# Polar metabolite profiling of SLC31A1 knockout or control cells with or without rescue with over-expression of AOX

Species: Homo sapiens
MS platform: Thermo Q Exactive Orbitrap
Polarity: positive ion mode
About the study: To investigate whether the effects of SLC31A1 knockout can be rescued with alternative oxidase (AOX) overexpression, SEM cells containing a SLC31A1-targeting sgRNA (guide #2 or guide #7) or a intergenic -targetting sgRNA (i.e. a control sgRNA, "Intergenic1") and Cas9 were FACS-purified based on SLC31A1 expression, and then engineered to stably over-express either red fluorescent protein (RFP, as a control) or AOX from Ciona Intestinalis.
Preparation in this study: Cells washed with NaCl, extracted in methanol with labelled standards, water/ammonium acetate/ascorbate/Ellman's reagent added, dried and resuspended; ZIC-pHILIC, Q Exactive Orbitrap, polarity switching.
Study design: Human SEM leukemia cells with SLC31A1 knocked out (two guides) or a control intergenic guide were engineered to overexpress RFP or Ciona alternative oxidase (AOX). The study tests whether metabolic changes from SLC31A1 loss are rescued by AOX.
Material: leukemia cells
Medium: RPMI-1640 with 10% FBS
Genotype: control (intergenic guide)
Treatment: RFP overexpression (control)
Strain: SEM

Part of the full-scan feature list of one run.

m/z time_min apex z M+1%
208.045 10.64 7.5e4 - -
200.041 10.64 7.2e4 - -
205.082 10.64 7.1e4 - -
286.055 10.64 7.1e4 - -
241.067 10.64 6.5e4 - -
137.023 10.64 6.3e4 - -
392.968 10.64 6.2e4 - -
446.021 10.64 6.1e4 - -
462.978 10.64 5.5e4 - -
384.112 10.64 5.2e4 - -
462.992 10.64 5.1e4 - -
297.021 10.64 4.8e4 - -
469.000 10.64 4.7e4 - -
313.052 10.64 4.5e4 - -
376.096 10.64 4.0e4 - -
153.018 10.64 4.0e4 - -
573.025 10.64 3.9e4 - -
169.013 10.64 3.7e4 - -
165.018 10.64 3.7e4 - -
465.085 10.64 3.4e4 - -
338.108 10.64 3.3e4 - -
261.060 10.67 2.7e5 - -
319.063 10.67 2.4e5 - -
447.018 10.67 2.1e5 - -
277.055 10.67 1.8e5 - -
246.985 10.67 1.2e5 - -
396.093 10.67 8.4e4 - -
185.044 10.67 8.2e4 - -
377.070 10.67 7.9e4 - -
310.076 10.67 7.8e4 - -
173.044 10.67 7.1e4 - -
398.072 10.67 6.4e4 - -
241.033 10.67 5.7e4 - -
190.035 10.67 5.7e4 - -
286.076 10.67 5.1e4 - -
400.107 10.67 4.5e4 - -
125.023 10.67 4.4e4 - -
439.019 10.67 4.1e4 - -
464.138 10.67 4.0e4 - -
438.122 10.67 3.6e4 - -
114.055 10.67 3.2e4 - -
290.269 10.67 3.1e4 - -
273.037 10.69 1.8e5 - -
231.050 10.69 1.2e5 - -
258.061 10.69 1.1e5 - -
448.119 10.69 9.4e4 - -
436.107 10.69 6.9e4 - -
355.065 10.69 5.6e4 - -
426.067 10.69 5.6e4 - -
254.087 10.69 3.7e4 - -
346.123 10.69 3.7e4 - -
257.029 10.69 3.2e4 - -
360.092 10.69 3.2e4 - -
321.092 10.72 3.3e5 - -
141.018 10.72 3.1e5 - -
366.065 10.72 1.2e5 - -
239.066 10.72 7.3e4 - -
358.133 10.72 6.9e4 - -
464.101 10.72 6.4e4 - -
351.031 10.72 5.7e4 - -
316.065 10.72 4.8e4 - -
195.077 10.72 3.9e4 - -
98.096 10.72 3.3e4 - -
295.065 10.75 2.6e5 - -
257.077 10.75 2.6e5 - -
303.082 10.75 1.7e5 - -
339.102 10.75 1.0e5 - -
213.087 10.75 7.8e4 - -
240.142 10.75 3.8e4 - -
589.043 10.77 2.3e5 1 18
155.034 10.77 1.1e5 - -
387.033 10.77 1.1e5 - -
567.060 10.77 9.0e4 - -
737.991 10.77 7.7e4 - -
180.050 10.77 6.5e4 - -
405.113 10.77 6.2e4 - -
164.128 10.77 4.2e4 - -
506.112 10.77 3.8e4 - -
391.043 10.80 8.9e4 - -
458.130 10.80 4.9e4 - -
464.975 10.80 4.8e4 - -
127.039 10.80 4.3e4 - -
227.066 10.80 3.7e4 - -
137.065 10.80 3.5e4 - -
129.066 10.80 3.0e4 - -
97.028 10.82 2.3e5 - -
570.997 10.82 1.5e5 1 27
97.027 10.82 1.2e5 - -
345.080 10.82 9.5e4 - -
307.032 10.82 3.9e4 - -
292.982 10.82 3.8e4 - -
363.091 10.85 2.4e5 - -
468.004 10.85 1.7e5 - -
529.971 10.85 1.5e5 1 29
809.006 10.85 1.4e5 - -
247.093 10.85 1.3e5 - -
463.107 10.85 1.3e5 - -
480.098 10.85 1.1e5 - -
634.997 10.85 9.0e4 - -
399.103 10.85 7.5e4 - -
404.059 10.85 6.9e4 - -
442.964 10.85 6.4e4 - -
218.047 10.85 4.7e4 - -
589.009 10.85 4.0e4 - -
113.035 10.85 3.8e4 - -
95.060 10.85 3.4e4 - -
84.064 10.85 3.1e4 - -
463.071 10.87 2.7e5 1 21
381.081 10.87 2.5e5 - -
830.990 10.87 7.5e4 - -
826.034 10.87 6.9e4 - -
303.070 10.87 6.5e4 - -
152.071 10.87 3.4e4 - -
260.197 10.87 3.0e4 - -
554.132 10.87 2.6e4 - -
280.066 10.90 1.5e5 - -
485.053 10.90 1.1e5 - -
448.972 10.90 8.0e4 - -
523.129 10.90 7.6e4 - -
292.066 10.90 7.1e4 - -
337.019 10.90 4.6e4 - -
338.003 10.90 4.4e4 - -
116.107 10.90 3.7e4 - -
149.071 10.90 3.0e4 - -
232.043 10.90 2.9e4 - -
177.051 10.92 1.2e5 - -
434.092 10.92 4.4e4 - -
152.057 10.95 2.6e5 - -
134.045 10.95 1.1e5 - -
386.047 10.95 1.1e5 - -
768.060 10.95 5.2e4 - -
394.095 10.95 5.1e4 - -
321.081 10.95 4.4e4 - -
303.047 10.97 1.4e5 - -
247.056 10.97 6.1e4 - -
175.181 10.97 3.5e4 - -
429.101 10.97 3.2e4 - -
343.039 10.97 3.0e4 - -
599.143 10.97 2.4e4 - -
333.043 11.00 1.6e5 - -
319.113 11.00 8.2e4 - -
491.044 11.00 4.8e4 - -
237.170 11.00 2.4e4 - -
475.068 11.03 2.6e5 1 18
524.124 11.03 1.9e5 1 21
375.113 11.03 1.1e5 - -
381.102 11.03 8.1e4 - -
417.064 11.03 6.5e4 - -
374.091 11.03 5.6e4 - -
538.141 11.03 4.5e4 - -
172.061 11.03 3.4e4 - -
576.119 11.03 3.4e4 - -
214.180 11.03 2.8e4 - -
370.096 11.05 1.2e5 - -
452.103 11.05 8.0e4 - -
330.081 11.05 6.4e4 - -
480.134 11.05 5.2e4 - -
130.086 11.05 2.9e4 - -
445.977 11.05 2.8e4 - -
113.071 11.05 2.6e4 - -
243.050 11.08 2.8e5 1 12
381.042 11.08 2.5e5 - -
388.144 11.08 1.9e5 1 13
325.076 11.08 1.9e5 - -
435.075 11.08 1.3e5 - -
343.053 11.08 8.6e4 - -
503.102 11.08 6.7e4 - -
498.145 11.08 6.2e4 - -
229.046 11.08 5.9e4 - -
463.088 11.08 5.0e4 - -
744.079 11.08 4.8e4 - -
425.083 11.08 4.4e4 - -
387.052 11.08 4.4e4 - -
386.092 11.08 4.0e4 - -
253.034 11.08 3.8e4 - -
350.155 11.10 2.0e5 - -
375.052 11.10 8.0e4 - -
412.107 11.10 7.6e4 - -
379.086 11.10 7.6e4 - -
363.150 11.10 4.0e4 - -
196.982 11.10 3.8e4 - -
158.045 11.10 3.6e4 - -
462.145 11.10 3.5e4 - -
457.058 11.10 3.5e4 - -
372.091 11.10 3.1e4 - -
223.024 11.10 3.0e4 - -
179.034 11.10 3.0e4 - -
265.055 11.13 7.8e4 - -
112.049 11.13 7.7e4 - -
287.087 11.13 5.5e4 - -
431.101 11.13 4.8e4 - -
451.120 11.13 3.7e4 - -
404.080 11.13 3.5e4 - -
382.095 11.13 3.3e4 - -
207.124 11.13 3.3e4 - -
227.184 11.13 3.1e4 - -
165.018 11.13 2.7e4 - -
115.050 11.13 2.6e4 - -
532.132 11.15 4.6e4 - -
160.076 11.18 1.1e5 - -
542.116 11.18 4.7e4 - -
294.226 11.18 3.1e4 - -
482.002 11.18 3.1e4 - -
126.128 11.18 2.8e4 - -
112.051 11.20 1.2e5 - -
160.133 11.20 3.0e4 - -
354.083 11.23 3.1e5 1 13
426.006 11.23 3.0e5 - -
330.029 11.23 9.7e4 - -
359.038 11.23 9.4e4 - -
288.071 11.23 8.4e4 - -
353.086 11.23 8.3e4 - -
460.129 11.23 7.2e4 - -
467.020 11.23 6.4e4 - -
706.507 11.23 5.1e4 - -
323.060 11.23 3.9e4 - -
463.991 11.23 3.4e4 - -
444.378 11.23 3.2e4 - -
441.980 11.23 2.9e4 - -
398.128 11.23 2.8e4 - -
177.102 11.23 2.7e4 - -
181.009 11.26 2.5e5 - -
252.993 11.26 2.5e5 - -
258.110 11.26 1.9e5 - -
493.080 11.26 7.7e4 - -
482.996 11.26 7.0e4 - -
465.085 11.26 4.7e4 - -
525.089 11.26 3.4e4 - -
496.110 11.26 3.4e4 - -
129.066 11.26 3.1e4 - -
114.055 11.26 2.8e4 - -
143.040 11.26 2.8e4 - -
397.075 11.26 2.6e4 - -
346.087 11.28 4.6e4 - -
560.123 11.28 4.1e4 - -
172.116 11.28 3.8e4 - -
526.141 11.28 3.1e4 - -
358.042 11.28 2.6e4 - -
746.095 11.31 1.7e5 1 25
427.098 11.31 9.6e4 1 32
445.110 11.31 5.4e4 - -
422.091 11.31 5.3e4 - -
450.066 11.31 4.6e4 - -
410.092 11.31 3.7e4 - -
368.081 11.31 3.4e4 - -
149.117 11.31 3.0e4 - -
84.064 11.31 2.6e4 - -
321.092 11.33 2.6e5 - -
257.077 11.33 1.6e5 - -
174.998 11.33 1.5e5 - -
319.076 11.33 9.0e4 - -
291.032 11.33 8.1e4 - -
175.144 11.33 6.7e4 - -
329.048 11.33 5.7e4 - -
392.062 11.33 4.8e4 - -
141.066 11.33 4.4e4 - -
137.071 11.33 4.3e4 - -
383.092 11.33 3.8e4 - -
313.014 11.33 3.7e4 - -
110.060 11.33 3.5e4 - -
216.050 11.33 3.5e4 - -
222.113 11.33 2.8e4 - -
379.047 11.33 2.8e4 - -
133.069 11.33 2.7e4 - -
185.165 11.33 2.4e4 - -
242.642 11.36 2.8e5 2 23
618.069 11.36 1.1e5 - -
645.128 11.36 1.1e5 - -
255.009 11.36 9.9e4 - -
211.019 11.36 8.9e4 - -
521.113 11.36 6.9e4 - -
444.077 11.36 6.3e4 - -
303.032 11.36 5.7e4 - -
193.009 11.36 5.7e4 - -
493.059 11.36 4.5e4 - -
617.693 11.36 4.5e4 - -
432.054 11.36 4.2e4 - -
512.124 11.36 3.6e4 - -
426.104 11.36 3.4e4 - -
352.123 11.36 3.3e4 - -
383.059 11.36 3.1e4 - -
443.080 11.36 3.0e4 - -
561.104 11.36 2.9e4 - -
364.098 11.38 3.7e5 - -
477.084 11.38 2.8e5 1 19
507.097 11.38 1.8e5 1 29
529.081 11.38 8.2e4 - -
420.084 11.38 7.7e4 - -
484.276 11.38 7.7e4 - -
458.113 11.38 6.9e4 - -
446.094 11.38 5.7e4 - -
500.161 11.38 4.4e4 - -
233.027 11.38 4.0e4 - -
379.026 11.38 3.9e4 - -
189.040 11.38 2.9e4 - -
358.097 11.41 2.0e5 1 13
328.087 11.41 1.6e5 - -
247.045 11.41 1.4e5 - -
225.072 11.41 8.6e4 - -
706.364 11.41 8.1e4 - -
460.078 11.41 8.1e4 - -
171.029 11.41 5.6e4 - -
184.108 11.41 4.5e4 - -
485.090 11.41 4.5e4 - -
386.128 11.41 4.4e4 - -
231.061 11.41 3.7e4 - -
425.092 11.41 3.6e4 - -
395.080 11.41 2.9e4 - -
451.050 11.41 2.7e4 - -
315.174 11.41 2.6e4 - -
443.051 11.43 3.4e5 1 24
465.032 11.43 1.5e5 1 24
165.051 11.43 1.4e5 - -
617.943 11.43 1.1e5 - -
705.934 11.43 9.2e4 - -
323.045 11.43 9.2e4 - -
486.125 11.43 7.5e4 - -
238.038 11.43 7.4e4 - -
156.991 11.43 5.6e4 - -
229.034 11.43 4.6e4 - -
207.061 11.43 4.4e4 - -
988.309 11.43 4.3e4 - -
310.112 11.43 3.8e4 - -
462.054 11.43 3.5e4 - -
375.001 11.43 3.5e4 - -
257.006 11.43 2.9e4 - -
251.047 11.43 2.5e4 - -
180.087 11.46 3.1e5 - -
236.052 11.46 2.7e5 1 18
363.053 11.46 1.5e5 - -
213.036 11.46 1.2e5 - -
247.056 11.46 1.1e5 - -
706.078 11.46 1.0e5 - -
315.067 11.46 9.8e4 - -
706.221 11.46 9.7e4 - -
254.062 11.46 8.8e4 - -
82.014 11.46 7.9e4 - -
274.041 11.46 7.7e4 - -
354.101 11.46 5.9e4 - -
197.023 11.46 5.6e4 - -
618.319 11.46 5.3e4 - -
194.030 11.46 5.0e4 - -
988.108 11.46 4.4e4 - -
196.025 11.46 4.3e4 - -
348.055 11.46 4.2e4 - -
270.002 11.46 4.0e4 - -
141.051 11.46 3.5e4 - -
228.975 11.46 3.5e4 - -
349.016 11.46 3.1e4 - -
114.055 11.46 2.7e4 - -
721.503 11.46 2.4e4 - -
165.068 11.48 8.4e4 - -
388.047 11.48 4.4e4 - -
286.056 11.48 3.6e4 - -
411.076 11.48 3.5e4 - -
344.990 11.48 3.3e4 - -
382.133 11.48 3.2e4 - -
618.194 11.51 9.1e4 - -
445.096 11.51 8.6e4 - -
212.165 11.51 3.0e4 - -
198.149 11.51 3.0e4 - -
376.086 11.54 1.7e5 - -
617.818 11.54 9.9e4 - -
433.038 11.54 9.0e4 - -
590.088 11.54 8.2e4 - -
409.076 11.54 6.3e4 - -
117.114 11.54 4.8e4 - -
500.125 11.54 3.1e4 - -
823.759 11.54 2.7e4 - -
203.150 11.56 2.6e5 1 10
410.072 11.56 2.4e5 - -
427.086 11.56 1.4e5 - -
359.059 11.56 1.2e5 - -
404.117 11.56 6.0e4 - -
572.144 11.56 3.5e4 - -
259.093 11.56 3.4e4 - -
490.140 11.59 9.7e4 - -
495.096 11.59 9.7e4 - -
392.090 11.59 2.8e4 - -
613.154 11.61 2.7e5 1 27
409.096 11.61 2.5e5 1 15
454.096 11.61 1.4e5 - -
616.158 11.61 4.6e4 - -
539.125 11.61 2.9e4 - -
635.139 11.61 2.6e4 - -
343.065 11.64 7.0e4 - -
630.147 11.64 4.7e4 - -
126.128 11.64 2.9e4 - -
84.064 11.64 2.8e4 - -
542.117 11.64 2.7e4 - -
411.112 11.66 2.6e5 1 12
263.087 11.66 2.5e5 - -
340.123 11.69 1.6e5 - -
249.072 11.69 1.4e5 - -
183.029 11.69 1.1e5 - -
215.081 11.69 5.0e4 - -
514.121 11.69 3.8e4 - -
988.510 11.69 2.9e4 - -
172.097 11.69 2.5e4 - -
231.097 11.71 2.9e5 - -
